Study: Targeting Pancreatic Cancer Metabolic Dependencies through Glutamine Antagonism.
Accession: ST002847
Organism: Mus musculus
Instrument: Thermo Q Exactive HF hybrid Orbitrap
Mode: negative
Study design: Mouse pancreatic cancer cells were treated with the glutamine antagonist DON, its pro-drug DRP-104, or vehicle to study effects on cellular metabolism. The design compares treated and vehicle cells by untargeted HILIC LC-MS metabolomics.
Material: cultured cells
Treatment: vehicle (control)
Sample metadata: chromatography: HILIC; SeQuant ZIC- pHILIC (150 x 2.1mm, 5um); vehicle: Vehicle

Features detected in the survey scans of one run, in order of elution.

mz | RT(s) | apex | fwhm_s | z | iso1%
875.5621 | 143 | 2.8e4 | 22 | - | -
395.3881 | 143 | 2.6e4 | 19 | - | -
780.5722 | 143 | 2.6e4 | 19 | - | -
355.2842 | 145 | 1.3e5 | 28 | - | -
333.2789 | 145 | 9.3e4 | 26 | 1 | 24
335.2948 | 145 | 8.2e4 | 27 | 1 | 21
814.5579 | 145 | 5.7e4 | 25 | 1 | 50
671.4635 | 145 | 5.0e4 | 49 | - | -
293.1789 | 145 | 4.3e4 | 13 | - | -
794.5500 | 145 | 3.8e4 | 44 | - | -
180.0326 | 145 | 3.6e4 | 71 | - | -
764.5236 | 145 | 3.3e4 | 42 | - | -
78.0297 | 145 | 3.0e4 | 32 | - | -
419.2558 | 145 | 2.9e4 | 50 | - | -
873.5821 | 145 | 2.7e4 | 22 | - | -
107.0349 | 147 | 9.5e4 | 12 | - | -
673.4791 | 147 | 5.0e4 | 39 | 1 | 43
179.0554 | 147 | 4.2e4 | 37 | - | -
418.3608 | 147 | 3.2e4 | 18 | - | -
776.5415 | 147 | 3.0e4 | 14 | - | -
238.1269 | 147 | 2.7e4 | 46 | - | -
522.4882 | 147 | 2.6e4 | 25 | - | -
94.9622 | 147 | 2.6e4 | 27 | - | -
285.2214 | 149 | 8.9e4 | 31 | - | -
724.5264 | 149 | 5.0e4 | 109 | - | -
283.1797 | 151 | 1.6e5 | 31 | 1 | 31
287.2370 | 151 | 1.3e5 | 24 | 1 | 22
121.8942 | 151 | 1.0e5 | 12 | - | -
78.0377 | 151 | 1.0e5 | 7 | - | -
305.2148 | 151 | 6.7e4 | 24 | - | -
374.3742 | 151 | 6.3e4 | 27 | - | -
78.0261 | 151 | 6.1e4 | 8 | - | -
864.5647 | 151 | 4.7e4 | 33 | - | -
78.0494 | 151 | 4.6e4 | 15 | - | -
751.5452 | 151 | 3.7e4 | 43 | - | -
714.5057 | 151 | 3.7e4 | 25 | - | -
297.2788 | 151 | 3.5e4 | 28 | - | -
356.2878 | 151 | 3.4e4 | 24 | - | -
166.0157 | 151 | 3.3e4 | 32 | - | -
620.5970 | 151 | 3.3e4 | 16 | - | -
309.3773 | 151 | 3.0e4 | 26 | - | -
149.0459 | 151 | 3.0e4 | 97 | - | -
313.2739 | 152 | 1.6e5 | 31 | - | -
121.9154 | 152 | 1.2e5 | 5 | - | -
417.3575 | 152 | 1.0e5 | 28 | - | -
804.5731 | 152 | 7.8e4 | 116 | - | -
121.8925 | 152 | 7.5e4 | 11 | - | -
487.6612 | 152 | 7.3e4 | 23 | - | -
301.2164 | 152 | 6.6e4 | 21 | - | -
764.5037 | 152 | 6.0e4 | 33 | 1 | 46
78.0363 | 152 | 5.0e4 | 11 | - | -
250.1438 | 152 | 4.0e4 | 15 | - | -
121.9376 | 152 | 3.5e4 | 34 | - | -
78.0135 | 152 | 3.4e4 | 32 | - | -
339.2895 | 152 | 3.3e4 | 30 | - | -
303.3272 | 152 | 2.9e4 | 20 | - | -
78.0311 | 152 | 2.7e4 | 28 | - | -
327.2319 | 154 | 1.8e5 | 26 | - | -
291.1990 | 154 | 1.5e5 | 20 | 1 | 15
308.2667 | 154 | 1.4e5 | 29 | - | -
331.2633 | 154 | 1.2e5 | 29 | 1 | 25
722.5105 | 154 | 1.1e5 | 60 | 1 | 57
329.2477 | 154 | 1.0e5 | 31 | 1 | 22
277.2168 | 154 | 9.7e4 | 20 | - | -
282.1650 | 154 | 7.8e4 | 28 | - | -
325.2736 | 154 | 6.9e4 | 31 | - | -
340.2022 | 154 | 5.4e4 | 31 | - | -
766.5382 | 154 | 4.7e4 | 60 | - | -
329.3052 | 154 | 4.5e4 | 31 | - | -
779.5605 | 154 | 4.4e4 | 124 | - | -
249.1488 | 154 | 4.4e4 | 17 | - | -
329.0460 | 154 | 4.2e4 | 24 | - | -
844.5680 | 154 | 4.2e4 | 52 | - | -
322.1649 | 154 | 3.7e4 | 19 | - | -
743.5402 | 154 | 3.6e4 | 57 | - | -
625.3334 | 154 | 3.3e4 | 23 | - | -
121.9234 | 154 | 3.3e4 | 32 | - | -
319.2635 | 154 | 3.2e4 | 21 | - | -
361.2949 | 154 | 3.0e4 | 28 | - | -
315.1883 | 154 | 2.9e4 | 35 | - | -
78.0349 | 154 | 2.9e4 | 32 | - | -
415.3415 | 155 | 1.5e5 | 28 | 1 | 27
295.2634 | 155 | 1.2e5 | 27 | 1 | 27
509.2865 | 155 | 1.2e5 | 22 | 1 | 25
78.0383 | 155 | 1.1e5 | 6 | - | -
78.0152 | 155 | 9.9e4 | 11 | - | -
253.1461 | 155 | 7.3e4 | 10 | - | -
329.2691 | 155 | 5.8e4 | 22 | - | -
287.2583 | 155 | 5.4e4 | 25 | - | -
91.0386 | 155 | 5.2e4 | 33 | - | -
78.0040 | 155 | 4.9e4 | 19 | - | -
327.2892 | 155 | 4.9e4 | 29 | - | -
764.5608 | 155 | 4.6e4 | 33 | - | -
239.2370 | 155 | 4.5e4 | 31 | - | -
874.6147 | 155 | 4.4e4 | 14 | - | -
387.3106 | 155 | 4.0e4 | 23 | - | -
312.2981 | 155 | 3.8e4 | 28 | - | -
121.9614 | 155 | 3.6e4 | 27 | - | -
78.0121 | 155 | 3.1e4 | 15 | - | -
616.4691 | 155 | 2.8e4 | 33 | - | -
697.4792 | 155 | 2.8e4 | 25 | - | -
700.4984 | 155 | 2.8e4 | 41 | - | -
136.8616 | 155 | 2.6e4 | 38 | - | -
121.9387 | 157 | 1.2e5 | 11 | - | -
790.5209 | 157 | 7.7e4 | 38 | 1 | 60
78.0268 | 157 | 7.5e4 | 11 | - | -
321.2423 | 157 | 6.5e4 | 19 | - | -
253.2921 | 157 | 6.1e4 | 15 | - | -
293.2476 | 157 | 5.7e4 | 22 | - | -
250.1451 | 157 | 4.7e4 | 11 | - | -
291.2324 | 157 | 4.0e4 | 29 | - | -
805.5772 | 157 | 4.0e4 | 37 | - | -
481.2555 | 157 | 3.3e4 | 18 | - | -
254.2715 | 157 | 3.3e4 | 22 | - | -
238.1270 | 157 | 3.2e4 | 53 | - | -
323.2582 | 157 | 3.2e4 | 23 | - | -
600.3216 | 158 | 1.7e5 | 33 | - | -
299.2582 | 158 | 1.4e5 | 16 | 1 | 19
78.0376 | 158 | 9.6e4 | 6 | - | -
121.9157 | 158 | 9.2e4 | 10 | - | -
295.2272 | 158 | 5.2e4 | 25 | - | -
121.8966 | 158 | 4.9e4 | 25 | - | -
314.0295 | 158 | 4.9e4 | 17 | - | -
239.2009 | 158 | 4.3e4 | 17 | - | -
121.9277 | 158 | 4.0e4 | 31 | - | -
328.2356 | 158 | 4.0e4 | 26 | - | -
78.0324 | 158 | 3.6e4 | 26 | - | -
256.1991 | 158 | 3.1e4 | 20 | - | -
766.5180 | 158 | 3.0e4 | 34 | - | -
313.2377 | 158 | 2.9e4 | 26 | - | -
374.1095 | 158 | 2.9e4 | 10 | - | -
295.0692 | 158 | 2.8e4 | 16 | - | -
725.5298 | 158 | 2.8e4 | 26 | - | -
78.0436 | 158 | 2.8e4 | 27 | - | -
311.2223 | 158 | 2.7e4 | 20 | - | -
248.0793 | 160 | 1.9e5 | 20 | 2 | 29
277.1438 | 160 | 1.5e5 | 16 | - | -
121.9178 | 160 | 1.3e5 | 25 | - | -
271.2274 | 160 | 1.3e5 | 18 | - | -
253.2892 | 160 | 1.1e5 | 18 | - | -
251.2010 | 160 | 1.1e5 | 21 | 1 | 20
78.0157 | 160 | 1.0e5 | 13 | - | -
623.3181 | 160 | 9.3e4 | 29 | 1 | 51
256.3094 | 160 | 8.6e4 | 20 | - | -
293.2651 | 160 | 8.4e4 | 13 | - | -
763.5578 | 160 | 8.0e4 | 47 | - | -
205.1589 | 160 | 7.5e4 | 28 | - | -
227.2624 | 160 | 6.8e4 | 14 | - | -
239.1394 | 160 | 6.7e4 | 124 | - | -
487.6704 | 160 | 6.0e4 | 35 | - | -
319.1539 | 160 | 5.9e4 | 14 | - | -
209.1539 | 160 | 5.8e4 | 16 | - | -
319.2267 | 160 | 5.5e4 | 21 | - | -
91.0364 | 160 | 5.1e4 | 52 | - | -
583.3237 | 160 | 4.6e4 | 28 | - | -
223.1696 | 160 | 4.4e4 | 17 | - | -
298.1553 | 160 | 4.2e4 | 23 | - | -
255.0876 | 160 | 3.3e4 | 22 | - | -
698.5110 | 160 | 2.9e4 | 39 | - | -
373.2948 | 160 | 2.7e4 | 31 | - | -
269.2117 | 162 | 1.2e5 | 17 | - | -
121.9395 | 162 | 1.1e5 | 20 | - | -
220.1459 | 162 | 1.0e5 | 16 | - | -
78.0501 | 162 | 4.9e4 | 27 | - | -
239.1280 | 162 | 4.6e4 | 13 | - | -
78.0045 | 162 | 4.0e4 | 29 | - | -
121.8730 | 162 | 3.9e4 | 31 | - | -
903.4596 | 162 | 3.8e4 | 17 | 2 | 84
252.0726 | 162 | 3.8e4 | 11 | - | -
121.9621 | 162 | 3.7e4 | 31 | - | -
958.5122 | 162 | 3.5e4 | 17 | 2 | 86
207.1381 | 162 | 3.5e4 | 12 | - | -
816.5726 | 162 | 3.3e4 | 45 | - | -
291.1596 | 162 | 3.2e4 | 11 | - | -
314.2775 | 162 | 3.1e4 | 34 | - | -
307.1541 | 162 | 3.0e4 | 20 | - | -
621.3025 | 163 | 1.8e5 | 28 | 1 | 37
524.2974 | 163 | 1.6e5 | 33 | 1 | 28
253.1434 | 163 | 1.2e5 | 20 | - | -
197.1539 | 163 | 9.5e4 | 11 | - | -
742.5369 | 163 | 7.3e4 | 104 | - | -
227.1385 | 163 | 7.0e4 | 17 | - | -
279.1959 | 163 | 6.7e4 | 18 | - | -
213.1852 | 163 | 5.9e4 | 18 | - | -
143.9144 | 163 | 5.6e4 | 13 | - | -
601.3250 | 163 | 4.2e4 | 33 | - | -
500.2766 | 163 | 4.2e4 | 26 | - | -
595.2873 | 163 | 3.8e4 | 26 | - | -
121.9218 | 163 | 3.8e4 | 32 | - | -
315.2528 | 163 | 3.5e4 | 18 | - | -
235.1694 | 163 | 3.3e4 | 35 | - | -
416.3450 | 163 | 3.1e4 | 23 | - | -
225.1487 | 163 | 2.8e4 | 15 | - | -
121.9283 | 163 | 2.6e4 | 32 | - | -
99.9244 | 163 | 2.6e4 | 15 | - | -
582.3394 | 165 | 1.7e5 | 32 | 1 | 35
480.3080 | 165 | 1.2e5 | 36 | 1 | 26
435.2504 | 165 | 8.3e4 | 32 | 1 | 33
619.2866 | 165 | 7.9e4 | 26 | 1 | 37
121.8962 | 165 | 7.7e4 | 13 | - | -
